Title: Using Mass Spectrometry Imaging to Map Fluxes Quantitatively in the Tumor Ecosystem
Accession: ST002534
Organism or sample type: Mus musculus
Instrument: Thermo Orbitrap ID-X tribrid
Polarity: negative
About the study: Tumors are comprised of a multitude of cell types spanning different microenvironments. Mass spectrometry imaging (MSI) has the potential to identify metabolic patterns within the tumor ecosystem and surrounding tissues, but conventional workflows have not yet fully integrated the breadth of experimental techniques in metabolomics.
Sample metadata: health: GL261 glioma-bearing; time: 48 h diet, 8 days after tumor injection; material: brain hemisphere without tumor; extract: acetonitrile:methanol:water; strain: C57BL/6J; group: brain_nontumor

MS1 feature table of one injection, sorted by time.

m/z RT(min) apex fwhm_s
91.031 4.68 8.6e3 51
116.050 4.68 7.5e3 10
123.045 4.68 6.1e3 8
145.014 4.68 4.9e3 23
132.929 4.68 4.4e3 76
110.036 4.68 4.3e3 11
111.020 4.68 2.8e3 21
205.072 4.68 2.7e3 8
315.984 4.68 1.7e3 13
288.084 4.68 1.7e3 10
316.981 4.71 7.6e3 13
308.995 4.71 6.6e3 13
163.025 4.71 4.5e3 15
203.079 4.71 3.1e3 8
394.958 4.71 1.9e3 10
239.004 4.75 5.3e3 13
604.037 4.75 3.8e3 6
138.040 4.75 3.6e3 13
334.992 4.75 2.6e3 15
216.088 4.78 4.1e3 11
221.105 4.78 2.5e3 11
190.051 4.78 2.4e3 10
219.098 4.78 2.4e3 8
220.101 4.78 1.7e3 11
234.923 4.78 1.7e3 27
155.947 4.81 6.6e3 25
167.020 4.81 6.5e3 11
105.936 4.81 6.4e3 19
455.098 4.81 3.8e3 11
102.020 4.81 2.5e3 15
80.975 4.81 2.1e3 13
91.040 4.81 2.1e3 36
216.018 4.84 1.6e4 10
170.057 4.84 1.0e4 11
165.040 4.84 9.1e3 32
99.020 4.84 3.6e3 40
215.015 4.84 3.4e3 11
214.011 4.84 2.8e3 11
213.008 4.84 2.7e3 11
293.891 4.84 2.4e3 32
211.001 4.84 2.3e3 11
475.843 4.84 2.1e3 29
169.054 4.84 1.9e3 11
116.959 4.84 1.7e3 57
366.035 4.84 1.6e3 25
187.019 4.87 9.9e3 6
144.975 4.87 3.8e3 70
401.058 4.87 3.0e3 29
149.045 4.87 2.9e3 11
96.009 4.87 2.6e3 11
161.057 4.87 1.7e3 8
194.906 4.90 3.3e4 23
232.925 4.90 2.4e4 55
310.902 4.90 8.5e3 36
90.028 4.90 8.3e3 32
156.078 4.90 8.2e3 8
99.926 4.90 8.2e3 36
414.876 4.90 4.9e3 23
258.921 4.90 3.6e3 74
170.031 4.90 3.3e3 10
382.995 4.90 3.0e3 40
185.012 4.90 2.6e3 13
208.935 4.90 2.5e3 15
173.082 4.90 2.3e3 15
359.048 4.90 2.3e3 8
111.020 4.90 2.1e3 15
275.935 4.90 1.8e3 25
237.950 4.90 1.7e3 38
95.980 4.94 3.4e4 34
173.957 4.94 9.9e3 31
130.931 4.94 7.4e3 15
75.009 4.94 4.7e3 23
313.931 4.94 4.1e3 36
116.934 4.94 3.9e3 31
233.924 4.94 3.0e3 40
337.898 4.94 2.6e3 49
370.869 4.94 2.5e3 25
79.957 4.94 2.5e3 15
442.963 4.94 2.5e3 27
93.035 4.94 2.0e3 31
358.880 4.94 1.9e3 23
413.880 4.94 1.6e3 36
156.078 4.97 1.5e4 8
194.940 4.97 1.2e4 36
104.043 4.97 1.1e4 38
292.892 4.97 9.4e3 48
77.970 4.97 9.1e3 29
197.040 4.97 6.3e3 63
176.929 4.97 5.8e3 23
174.955 4.97 5.7e3 38
114.055 4.97 5.7e3 13
151.061 4.97 3.8e3 11
784.147 4.97 3.7e3 21
134.973 4.97 3.3e3 36
154.071 4.97 3.2e3 10
335.902 4.97 2.8e3 65
166.957 4.97 2.4e3 38
234.933 4.97 2.4e3 31
370.868 4.97 2.2e3 36
155.075 4.97 2.2e3 11
234.923 4.97 2.2e3 34
153.068 4.97 2.0e3 11
372.971 4.97 2.0e3 27
236.929 4.97 1.7e3 34
91.021 5.00 2.2e4 21
172.956 5.00 1.2e4 17
179.056 5.00 7.8e3 13
254.012 5.00 6.6e3 32
95.979 5.00 4.5e3 21
93.001 5.00 4.5e3 17
391.571 5.00 3.6e3 11
396.865 5.00 3.3e3 36
172.955 5.00 2.5e3 42
236.953 5.00 2.4e3 40
255.229 5.00 2.4e3 17
235.950 5.00 1.8e3 21
218.963 5.00 1.7e3 19
232.921 5.00 1.6e3 15
95.980 5.03 2.9e4 13
784.153 5.03 5.9e3 10
142.998 5.03 1.8e3 27
114.056 5.06 2.7e4 10
174.017 5.06 1.5e4 17
130.931 5.06 6.8e3 11
119.073 5.06 4.8e3 10
474.844 5.06 3.8e3 25
118.069 5.06 3.2e3 15
101.061 5.06 2.8e3 56
117.066 5.06 2.8e3 10
94.990 5.06 1.6e3 42
175.025 5.10 1.9e4 11
242.058 5.10 1.4e4 11
88.040 5.10 7.1e3 11
92.022 5.10 6.1e3 11
78.958 5.10 5.1e3 17
107.934 5.10 4.6e3 29
102.020 5.10 2.3e3 17
145.051 5.10 2.2e3 29
209.067 5.10 2.2e3 11
240.051 5.13 2.1e4 11
245.068 5.13 2.0e4 11
243.062 5.13 1.8e4 11
244.065 5.13 1.8e4 11
241.055 5.13 7.4e3 11
191.067 5.13 2.7e3 11
96.970 5.16 1.1e4 10
78.967 5.16 6.3e3 40
131.046 5.16 2.6e3 10
194.906 5.19 2.5e4 15
96.977 5.19 2.3e4 15
201.071 5.19 1.7e4 8
114.936 5.19 8.9e3 15
199.001 5.19 5.9e3 11
173.495 5.19 5.2e3 46
168.050 5.19 3.9e3 57
103.043 5.19 3.4e3 25
215.050 5.19 2.9e3 46
113.036 5.19 1.7e3 49
115.076 5.19 1.7e3 41
291.115 5.19 1.7e3 10
209.030 5.22 3.3e4 59
235.954 5.22 2.8e4 40
123.902 5.22 2.6e4 21
126.905 5.22 2.2e4 13
75.962 5.22 1.7e4 68
202.011 5.22 1.6e4 11
195.051 5.22 1.2e4 11
286.098 5.22 1.1e4 10
77.970 5.22 9.8e3 22
285.095 5.22 9.6e3 10
155.947 5.22 9.2e3 25
92.022 5.22 6.5e3 9
96.985 5.22 4.5e3 25
304.066 5.22 4.4e3 10
152.047 5.22 4.3e3 61
93.019 5.22 4.2e3 34
364.985 5.22 3.9e3 40
121.029 5.22 3.8e3 28
290.111 5.22 3.5e3 10
168.078 5.22 3.4e3 10
130.023 5.22 3.3e3 36
401.058 5.22 3.2e3 23
76.971 5.22 2.9e3 11
169.985 5.22 2.9e3 10
80.975 5.22 2.9e3 27
200.068 5.22 2.6e3 11
198.061 5.22 2.5e3 10
442.963 5.22 2.2e3 21
166.975 5.22 2.1e3 11
194.030 5.22 2.0e3 32
309.083 5.22 2.0e3 8
199.064 5.22 1.9e3 11
159.030 5.22 1.8e3 17
122.967 5.22 1.6e3 38
156.944 5.26 6.4e3 38
100.986 5.26 6.0e3 43
171.030 5.26 5.8e3 11
176.929 5.26 4.1e3 17
103.042 5.26 3.4e3 11
91.024 5.26 2.1e3 15
